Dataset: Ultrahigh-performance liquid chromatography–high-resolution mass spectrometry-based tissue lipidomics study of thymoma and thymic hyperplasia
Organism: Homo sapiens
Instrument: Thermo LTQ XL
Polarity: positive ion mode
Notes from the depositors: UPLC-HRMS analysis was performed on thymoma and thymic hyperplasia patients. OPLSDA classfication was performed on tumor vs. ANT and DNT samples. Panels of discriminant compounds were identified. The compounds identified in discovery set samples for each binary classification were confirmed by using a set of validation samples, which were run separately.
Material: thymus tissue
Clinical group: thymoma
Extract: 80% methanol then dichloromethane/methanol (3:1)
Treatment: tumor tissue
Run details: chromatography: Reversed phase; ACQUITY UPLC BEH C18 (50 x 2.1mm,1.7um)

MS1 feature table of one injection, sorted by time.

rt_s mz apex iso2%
548 780.635 1.6e4 -
548 384.335 1.3e4 -
548 762.561 9.9e3 -
549 200.060 2.4e4 -
549 733.624 1.9e4 -
549 796.594 1.8e4 -
550 679.566 1.7e4 -
551 839.561 1.2e4 -
551 880.589 1.1e4 -
551 407.332 9.5e3 -
551 796.556 8.7e3 -
551 787.679 1.7e4 -
551 732.608 1.5e4 -
551 786.432 1.1e4 -
551 412.777 9.2e3 -
552 709.515 1.2e4 -
552 740.559 1.1e4 -
552 741.562 9.7e3 -
552 932.620 8.7e3 -
553 171.149 3.8e4 -
553 810.671 2.1e4 -
553 802.572 1.7e4 -
553 429.554 1.3e4 -
553 771.634 1.2e4 -
553 758.608 1.2e4 -
553 781.639 9.2e3 -
553 680.567 8.8e3 -
553 761.539 8.5e3 -
554 198.184 3.8e4 -
554 872.651 3.3e4 -
554 787.555 1.6e4 -
555 589.566 2.7e4 -
555 718.598 2.2e4 -
555 760.674 1.0e4 -
555 718.518 1.0e4 -
555 786.793 1.0e4 -
556 200.058 2.2e4 -
556 820.584 9.4e3 -
557 814.646 2.1e4 -
557 552.534 9.5e3 -
558 540.534 2.7e4 -
558 795.627 2.5e4 -
559 137.045 1.4e4 -
559 685.220 1.1e4 -
559 877.547 1.1e4 -
559 747.574 1.0e4 -
560 770.571 6.9e4 -
560 745.617 1.5e4 -
560 790.612 1.2e4 -
560 787.707 9.1e3 -
560 785.653 1.1e4 -
561 812.697 3.2e4 -
561 786.678 2.8e4 -
561 200.055 2.4e4 -
561 813.542 1.5e4 -
561 813.563 1.4e4 -
562 812.569 4.8e4 -
562 760.555 3.6e4 -
562 787.572 3.4e4 -
562 812.678 3.4e4 -
562 816.573 2.8e4 -
562 203.157 2.1e4 -
562 760.542 2.1e4 -
562 429.542 1.7e4 -
562 605.512 1.6e4 -
562 850.569 1.5e4 -
562 812.514 1.4e4 -
562 812.730 1.4e4 -
562 966.467 1.4e4 -
562 830.681 1.2e4 -
562 688.207 1.2e4 -
562 774.541 1.0e4 -
562 541.538 9.5e3 -
562 745.632 8.6e3 -
563 812.582 8.3e4 -
563 812.659 7.0e4 -
563 744.616 2.6e4 -
563 752.584 1.8e4 -
563 790.529 1.4e4 -
563 752.596 1.4e4 -
563 203.408 1.1e4 -
563 735.599 9.6e3 -
564 837.673 2.3e4 -
564 784.639 1.3e4 -
564 800.228 1.3e4 -
564 790.590 1.2e4 -
565 760.623 4.0e4 -
565 787.562 2.3e4 -
565 793.569 2.1e4 -
565 719.597 1.2e4 -
565 680.570 1.1e4 -
565 384.360 1.0e4 -
566 914.661 4.7e4 -
566 813.584 3.9e4 -
566 198.186 3.6e4 -
566 772.611 2.5e4 -
566 384.336 1.4e4 -
566 810.574 1.3e4 -
566 786.715 1.3e4 -
566 896.567 1.0e4 -
567 812.546 4.7e4 -
567 812.687 4.2e4 -
567 812.559 3.4e4 -
567 786.668 3.0e4 -
567 812.698 1.9e4 -
567 603.514 1.5e4 -
567 603.500 1.5e4 -
567 812.524 1.3e4 -
567 791.584 1.2e4 -
568 840.637 7.9e4 -
568 760.566 4.1e4 -
568 812.714 1.7e4 -
568 812.490 1.3e4 -
568 915.665 2.5e4 -
568 799.657 1.6e4 -
568 802.621 1.2e4 -
568 808.620 1.2e4 -
568 813.540 1.0e4 -
568 850.629 8.4e3 -
569 800.615 9.9e4 -
569 198.184 3.2e4 -
571 780.580 3.2e4 -
571 200.061 2.4e4 -
571 743.578 1.0e4 -
572 720.558 1.8e4 -
572 841.639 1.5e4 -
572 761.550 1.3e4 -
572 429.547 1.3e4 -
572 916.667 1.0e4 -
572 111.091 9.7e3 -
572 842.587 9.6e3 -
572 768.517 8.6e3 -
573 801.619 4.4e4 -
573 198.180 2.9e4 -
573 746.667 1.6e4 -
573 786.546 1.3e4 -
573 774.624 1.1e4 -
574 786.659 1.1e4 -
574 774.573 8.4e3 -
575 824.614 4.5e4 -
575 720.615 4.5e4 -
575 812.661 3.3e4 -
575 790.612 1.2e4 -
575 790.529 1.1e4 -
575 200.064 8.6e3 -
576 746.535 2.2e4 -
576 747.675 1.9e4 -
576 747.559 1.8e4 -
576 760.655 1.3e4 -
576 771.632 1.3e4 -
577 686.572 2.8e4 -
577 812.545 2.5e4 -
577 742.574 2.3e4 -
577 762.609 1.8e4 -
577 747.565 1.5e4 -
577 784.620 8.5e3 -
578 846.635 3.4e4 -
578 746.435 1.2e4 -
578 605.528 9.4e3 -
578 180.150 9.3e3 -
578 747.526 8.8e3 -
578 198.186 3.0e4 -
578 829.677 1.5e4 -
579 186.654 2.3e4 -
579 747.713 1.1e4 -
579 687.206 1.1e4 -
580 747.681 1.6e4 -
580 862.573 1.5e4 -
580 830.558 9.8e3 -
581 746.644 9.2e4 21
581 746.565 5.4e4 -
581 784.560 2.2e4 -
581 720.550 1.3e4 -
582 198.190 3.1e4 -
582 746.706 2.0e4 -
582 186.905 1.1e4 -
582 720.655 9.5e3 -
583 746.674 4.6e4 -
583 746.547 4.3e4 -
583 746.535 3.0e4 -
583 104.107 1.2e4 -
583 746.789 8.7e3 -
584 746.696 1.9e4 -
584 746.481 1.3e4 -
584 746.829 9.5e3 -
584 747.505 9.0e3 -
584 746.383 8.4e3 -
584 902.566 8.4e3 -
585 746.659 3.7e4 -
585 200.060 2.1e4 -
585 746.524 1.8e4 -
586 688.199 9.0e3 -
587 746.577 6.8e4 -
587 635.543 4.2e4 -
587 746.686 2.6e4 -
587 746.698 1.9e4 -
587 796.547 1.3e4 -
587 756.580 1.1e4 -
587 772.588 1.1e4 -
587 786.528 1.1e4 -
587 805.592 1.0e4 -
587 796.707 9.5e3 -
587 754.575 9.7e4 -
587 811.668 2.8e4 -
587 746.551 2.7e4 -
587 775.626 2.0e4 -
587 720.565 1.2e4 -
587 796.691 1.2e4 -
587 804.588 1.2e4 -
587 764.558 9.0e3 -
587 241.624 8.7e3 -
587 639.495 8.6e3 -
587 867.656 8.4e3 -
589 687.200 1.7e4 -
589 792.582 1.3e4 -
589 787.583 1.1e4 -
589 772.647 1.1e4 -
589 392.780 8.8e3 -
590 755.578 4.8e4 -
590 780.590 4.6e4 -
590 746.650 2.3e4 -
590 200.065 1.6e4 -
590 790.579 1.3e4 -
590 765.561 1.0e4 -
590 813.595 9.2e3 -
590 782.592 8.6e3 -
591 198.183 2.7e4 -
591 338.331 1.2e4 -
591 819.605 1.1e4 -
591 746.513 1.0e4 -
591 813.544 9.5e3 -
592 429.537 1.0e4 -
592 205.075 1.0e4 -
593 796.660 3.2e4 -
593 781.594 2.3e4 -
593 796.681 1.6e4 -
593 384.360 1.4e4 -
593 688.588 1.3e4 -
593 746.528 1.0e4 -
593 813.654 1.0e4 -
593 799.648 9.3e3 -
593 738.546 8.8e3 -
594 198.179 2.6e4 -
594 797.598 1.9e4 -
595 796.573 1.6e4 -
596 524.540 8.2e4 -
596 718.543 2.1e4 -
597 200.061 1.4e4 -
598 812.661 1.8e4 -
598 384.333 1.8e4 -
598 760.558 1.7e4 -
598 915.665 8.7e3 -
598 890.661 3.6e4 20
598 812.546 2.0e4 -
598 772.591 1.5e4 -
598 820.584 1.0e4 -
599 827.662 1.5e4 -
600 873.654 1.8e4 -
601 796.575 2.5e4 -
601 772.648 9.5e3 -
602 676.527 1.1e4 -
602 716.619 8.9e3 -
603 384.336 1.8e4 -
603 792.550 9.8e3 -
603 218.139 9.0e3 -
603 813.547 8.6e3 -
604 752.529 2.9e4 -
604 872.651 2.7e4 -
604 732.592 2.5e4 -
604 760.557 1.9e4 -
604 810.654 1.5e4 -
604 786.572 1.5e4 -
605 752.596 2.5e4 -
605 198.184 2.5e4 -
605 746.568 1.9e4 -
605 752.518 1.8e4 -
605 760.623 1.3e4 -
605 429.527 1.0e4 -
605 748.633 1.0e4 -
605 775.543 9.6e3 -
605 151.035 8.8e3 -
606 550.555 4.6e4 -
606 746.547 1.3e4 -
606 752.498 1.2e4 -
607 752.623 9.3e3 -
608 774.540 1.8e4 -
608 839.614 8.8e3 -
609 200.064 1.4e4 -
609 797.647 2.6e4 -
609 778.595 1.2e4 -
609 705.552 9.1e3 -
610 746.643 2.9e4 -
610 752.531 2.8e4 -
610 860.611 1.1e4 -
610 792.584 9.1e3 -
611 732.554 2.0e4 -
612 704.550 5.7e4 -
612 198.188 2.4e4 -
612 200.059 1.7e4 -
612 703.572 1.1e4 -
613 786.574 1.0e4 -
614 812.545 1.6e4 -
615 200.062 1.6e4 -
615 838.676 1.2e4 -
616 838.558 9.8e3 -
617 712.587 1.2e4 -
617 429.529 9.4e3 -
619 812.651 8.6e3 -
620 729.563 8.3e4 -
620 384.333 1.3e4 -
620 639.575 1.3e4 -
620 747.572 9.1e3 -
621 631.469 2.8e4 -
621 746.657 1.3e4 -
621 615.495 2.7e4 -
621 384.356 1.9e4 -
621 356.316 1.0e4 -
623 804.588 1.7e4 -
623 436.341 1.6e4 -
623 144.102 9.2e3 -
624 638.571 3.4e4 -
624 198.191 1.7e4 -
624 797.657 8.8e3 -
625 810.631 1.4e4 -
625 751.546 9.6e3 -
626 705.562 8.5e3 -
627 339.345 2.0e4 -
627 665.590 1.8e4 -
627 431.411 1.6e4 -
627 812.542 1.3e4 -
627 760.553 1.3e4 -
627 747.582 1.1e4 -
627 338.332 9.6e3 -
627 746.676 9.2e3 -
627 384.324 9.0e3 -
627 752.528 8.7e3 -
628 384.336 1.9e4 -
628 200.061 1.1e4 -
628 810.651 9.2e3 -
629 734.604 2.5e4 -
629 641.510 2.4e4 -
629 657.485 2.3e4 -
629 704.560 1.8e4 -
630 874.667 8.4e4 14
631 457.436 1.2e4 -
632 664.587 3.9e4 -
632 762.616 1.2e4 -
633 735.608 1.3e4 -
634 200.064 1.0e4 -
634 761.621 9.9e3 -
634 115.123 8.6e3 -
635 754.575 6.6e4 -
635 198.183 1.7e4 -
635 427.389 9.6e3 -
635 572.441 8.4e3 -
636 916.678 1.1e4 -
636 336.326 8.4e3 -
639 758.607 1.1e4 -
639 730.577 8.6e3 -
640 198.188 2.2e4 -
640 789.649 1.5e4 -
640 130.159 1.3e4 -
640 786.675 1.2e4 -
640 429.511 9.9e3 -
641 766.574 2.4e4 -
641 794.620 8.5e3 -
642 826.629 1.1e4 -
642 429.416 8.4e3 -
643 566.550 7.4e4 8
643 788.594 4.8e4 -
643 789.585 1.8e4 -
643 384.339 1.4e4 -
645 338.331 1.0e4 -
645 762.665 9.7e3 -
645 429.502 8.7e3 -
646 762.642 2.1e4 -
646 785.589 1.1e4 -
646 762.560 1.0e4 -
648 200.060 1.5e4 -
649 817.639 2.4e4 -
649 788.443 9.2e3 -
650 754.564 3.9e4 -
650 788.509 2.0e4 -
650 822.598 9.8e3 -
650 824.635 9.0e3 -
651 823.654 1.3e4 -
651 788.659 8.1e4 -
651 788.572 4.0e4 -
651 788.692 3.6e4 -
651 788.539 3.2e4 -
651 198.187 2.9e4 -
651 904.600 1.0e4 -
651 882.633 9.2e3 -
651 819.617 8.7e3 -
652 788.549 4.3e4 -
652 812.596 1.7e4 -
652 811.758 1.4e4 -
652 788.832 1.1e4 -
653 788.677 3.9e4 18
653 788.742 1.4e4 -
